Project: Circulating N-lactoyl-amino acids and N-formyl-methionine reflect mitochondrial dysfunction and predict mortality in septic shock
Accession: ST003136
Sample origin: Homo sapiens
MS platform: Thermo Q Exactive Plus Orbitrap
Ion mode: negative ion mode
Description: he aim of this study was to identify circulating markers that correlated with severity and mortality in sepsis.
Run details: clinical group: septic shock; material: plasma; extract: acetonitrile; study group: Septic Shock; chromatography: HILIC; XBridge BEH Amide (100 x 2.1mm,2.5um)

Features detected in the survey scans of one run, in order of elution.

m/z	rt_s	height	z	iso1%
180.034	157	3.3e5	-	-
492.091	157	3.1e5	1	21
293.176	157	2.5e5	1	19
166.051	157	2.5e5	-	-
225.077	157	2.4e5	-	-
344.157	157	2.2e5	2	51
176.984	157	2.2e5	-	-
203.129	157	2.0e5	-	-
115.945	157	1.8e5	-	-
199.098	157	1.8e5	-	-
331.177	157	1.8e5	-	-
158.950	157	1.6e5	-	-
323.019	157	1.3e5	-	-
181.010	157	1.3e5	-	-
325.185	157	1.3e5	-	-
99.046	157	1.3e5	-	-
497.276	157	1.3e5	-	-
154.051	157	1.1e5	-	-
237.063	157	1.1e5	-	-
453.177	157	1.0e5	-	-
337.168	157	9.4e4	-	-
263.628	157	9.3e4	-	-
245.093	157	9.2e4	-	-
114.934	157	9.1e4	-	-
185.082	157	9.0e4	-	-
254.962	157	8.8e4	-	-
198.065	157	8.7e4	-	-
176.035	157	8.2e4	-	-
127.077	157	8.2e4	-	-
134.973	157	8.1e4	-	-
199.007	157	8.1e4	-	-
253.218	157	8.0e4	-	-
363.166	157	7.8e4	-	-
625.360	157	7.7e4	-	-
232.976	157	7.7e4	-	-
414.934	157	7.5e4	-	-
114.056	157	7.4e4	-	-
465.270	157	7.2e4	-	-
126.020	157	7.1e4	-	-
193.035	157	7.0e4	-	-
179.071	157	6.9e4	-	-
609.093	157	6.5e4	-	-
168.067	157	6.2e4	-	-
377.197	157	6.2e4	-	-
198.966	157	6.2e4	-	-
182.032	157	6.1e4	-	-
325.050	157	6.0e4	-	-
526.285	157	6.0e4	-	-
219.124	157	5.8e4	-	-
499.292	157	5.8e4	-	-
214.094	157	5.6e4	-	-
213.078	157	5.2e4	-	-
407.281	157	5.1e4	-	-
230.013	159	8.7e5	-	-
216.034	159	4.8e5	-	-
151.040	159	3.7e5	-	-
114.020	159	3.2e5	-	-
261.088	159	2.2e5	-	-
600.229	159	1.9e5	1	32
161.082	159	1.7e5	-	-
311.169	159	1.5e5	-	-
123.045	159	1.4e5	-	-
221.102	159	1.3e5	-	-
187.061	159	1.3e5	-	-
112.004	159	1.3e5	-	-
173.082	159	1.1e5	-	-
116.063	159	1.0e5	-	-
204.971	159	1.0e5	-	-
279.614	159	8.4e4	-	-
314.071	159	8.3e4	-	-
310.633	159	7.8e4	-	-
140.986	159	7.8e4	-	-
96.960	159	7.3e4	-	-
143.046	159	7.2e4	-	-
95.014	159	7.2e4	-	-
152.035	159	7.1e4	-	-
209.105	159	6.8e4	-	-
223.020	159	6.6e4	-	-
183.061	159	6.5e4	-	-
263.150	159	5.7e4	-	-
515.288	159	5.7e4	-	-
137.036	160	6.8e5	1	7
131.035	160	3.5e5	-	-
118.041	160	3.2e5	-	-
92.023	160	2.5e5	-	-
369.156	160	2.2e5	-	-
194.068	160	2.0e5	-	-
155.035	160	1.8e5	-	-
443.211	160	1.5e5	-	-
136.052	160	1.4e5	-	-
162.023	160	1.4e5	-	-
270.154	160	1.3e5	-	-
177.041	160	1.3e5	-	-
161.056	160	1.3e5	-	-
234.114	160	1.2e5	-	-
117.014	160	8.4e4	-	-
645.960	160	7.7e4	-	-
154.062	160	7.4e4	-	-
158.046	160	6.3e4	-	-
123.009	160	4.9e4	-	-
204.052	160	4.6e4	-	-
210.044	161	3.3e5	1	20
86.983	161	2.9e5	-	-
87.011	161	2.7e5	-	-
367.104	161	1.8e5	-	-
149.046	161	1.2e5	-	-
250.109	161	1.1e5	-	-
165.078	161	1.1e5	-	-
71.050	161	7.7e4	-	-
368.969	161	7.6e4	-	-
89.043	161	6.3e4	-	-
375.964	161	6.0e4	-	-
87.019	161	5.3e4	-	-
231.099	161	4.4e4	-	-
140.047	162	4.6e5	-	-
213.017	162	4.3e5	-	-
169.012	162	2.5e5	-	-
197.032	162	2.4e5	-	-
164.002	162	2.1e5	-	-
736.940	162	2.1e5	-	-
215.015	162	1.7e5	-	-
281.176	162	7.9e4	-	-
113.996	162	6.2e4	-	-
105.019	162	5.8e4	-	-
194.004	162	5.2e4	-	-
269.151	164	8.3e5	-	-
143.108	164	6.7e5	1	11
221.067	164	6.2e5	1	8
219.038	164	2.6e5	-	-
125.036	164	2.1e5	-	-
227.087	164	1.6e5	-	-
166.027	164	1.2e5	-	-
122.037	164	1.1e5	-	-
190.994	164	1.1e5	-	-
233.105	164	6.8e4	-	-
148.983	164	5.7e4	-	-
349.202	164	4.9e4	-	-
276.994	164	4.4e4	-	-
194.906	164	4.3e4	-	-
99.009	165	8.8e5	1	5
127.001	165	2.0e5	-	-
125.024	165	1.7e5	-	-
172.022	165	1.5e5	-	-
167.066	165	1.2e5	-	-
218.989	165	8.7e4	-	-
140.919	165	7.4e4	-	-
151.997	165	4.5e4	-	-
104.026	165	4.5e4	-	-
293.055	166	7.4e5	1	11
257.078	166	4.9e5	1	11
133.051	166	4.0e5	-	-
128.035	166	3.6e5	-	-
197.022	166	2.0e5	-	-
339.002	166	1.0e5	-	-
221.999	166	9.3e4	-	-
234.081	166	8.7e4	-	-
130.011	166	8.4e4	-	-
203.043	166	7.7e4	-	-
199.019	166	6.6e4	-	-
317.099	166	6.0e4	-	-
205.035	166	4.6e4	-	-
200.017	167	4.8e5	-	-
197.007	167	4.5e5	-	-
165.092	167	2.2e5	-	-
145.026	167	1.6e5	-	-
203.027	167	1.2e5	-	-
337.005	167	1.1e5	-	-
155.071	167	9.5e4	-	-
260.064	167	7.4e4	-	-
73.041	167	7.2e4	-	-
212.981	167	5.6e4	-	-
345.094	167	4.6e4	-	-
320.074	169	1.8e5	-	-
210.089	169	1.0e5	-	-
199.038	169	7.5e4	-	-
117.051	170	1.1e5	-	-
86.970	170	1.0e5	-	-
153.042	170	6.4e4	-	-
436.137	171	2.6e5	1	20
196.048	171	2.5e5	-	-
163.061	171	6.2e4	-	-
340.104	171	5.9e4	-	-
353.066	171	4.8e4	-	-
227.055	171	4.6e4	-	-
179.048	172	9.6e4	-	-
117.059	172	9.2e4	-	-
385.112	172	7.4e4	-	-
144.967	172	6.4e4	-	-
375.106	172	5.5e4	-	-
229.003	174	2.3e5	-	-
379.091	174	1.8e5	1	24
277.976	174	9.4e4	-	-
178.131	174	9.1e4	-	-
296.021	174	6.1e4	-	-
117.098	174	6.0e4	-	-
142.051	175	3.6e5	-	-
200.033	175	3.2e5	1	13
288.049	175	1.9e5	-	-
300.040	175	1.8e5	-	-
357.110	175	1.6e5	1	24
